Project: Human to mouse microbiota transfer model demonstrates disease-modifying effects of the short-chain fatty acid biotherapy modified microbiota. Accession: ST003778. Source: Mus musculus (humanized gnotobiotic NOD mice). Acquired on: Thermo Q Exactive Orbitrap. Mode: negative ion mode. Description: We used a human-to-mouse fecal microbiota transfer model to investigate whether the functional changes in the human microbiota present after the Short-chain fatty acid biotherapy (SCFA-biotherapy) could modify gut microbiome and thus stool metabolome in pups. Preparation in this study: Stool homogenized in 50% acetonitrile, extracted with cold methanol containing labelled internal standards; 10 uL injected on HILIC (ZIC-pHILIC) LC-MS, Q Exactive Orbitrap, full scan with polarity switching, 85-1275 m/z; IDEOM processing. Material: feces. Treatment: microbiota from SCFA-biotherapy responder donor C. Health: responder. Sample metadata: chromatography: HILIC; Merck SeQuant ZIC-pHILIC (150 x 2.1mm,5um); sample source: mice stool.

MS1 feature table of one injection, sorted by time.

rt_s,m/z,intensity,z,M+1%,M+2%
763,360.160,1.4e6,-,-,-
763,304.066,7.4e5,-,-,-
763,233.067,7.2e5,-,-,-
763,403.121,4.4e5,-,-,-
763,374.157,3.5e5,-,-,-
763,366.066,3.2e5,-,-,-
764,272.027,7.1e5,-,-,-
764,257.078,6.3e5,-,-,-
764,222.915,5.5e5,-,-,-
764,252.087,4.0e5,-,-,-
765,245.043,2.5e6,-,-,-
765,176.064,7.7e5,-,-,-
765,297.121,5.6e5,-,-,-
765,391.135,4.9e5,-,-,-
765,335.147,2.9e5,-,-,-
765,286.188,7.6e5,-,-,-
765,213.038,6.8e5,-,-,-
765,140.966,4.9e5,-,-,-
765,431.023,4.7e5,-,-,-
765,267.025,3.8e5,-,-,-
765,199.028,3.5e5,-,-,-
765,213.007,2.9e5,-,-,-
765,547.186,2.9e5,-,-,-
766,409.042,1.5e6,-,-,-
766,152.083,5.1e5,-,-,-
766,218.053,4.1e5,-,-,-
766,162.017,3.6e5,-,-,-
766,387.152,3.3e5,-,-,-
766,194.082,3.3e5,-,-,-
767,154.062,8.8e5,-,-,-
767,287.125,4.7e5,-,-,-
767,343.064,3.2e5,-,-,-
767,439.157,3.1e5,-,-,-
768,413.130,8.2e5,-,-,-
768,294.991,3.8e5,-,-,-
768,150.540,3.1e5,-,-,-
769,122.025,2.3e6,1,7,-
769,196.073,1.1e6,-,-,-
769,347.111,7.8e5,-,-,-
769,156.078,5.7e5,-,-,-
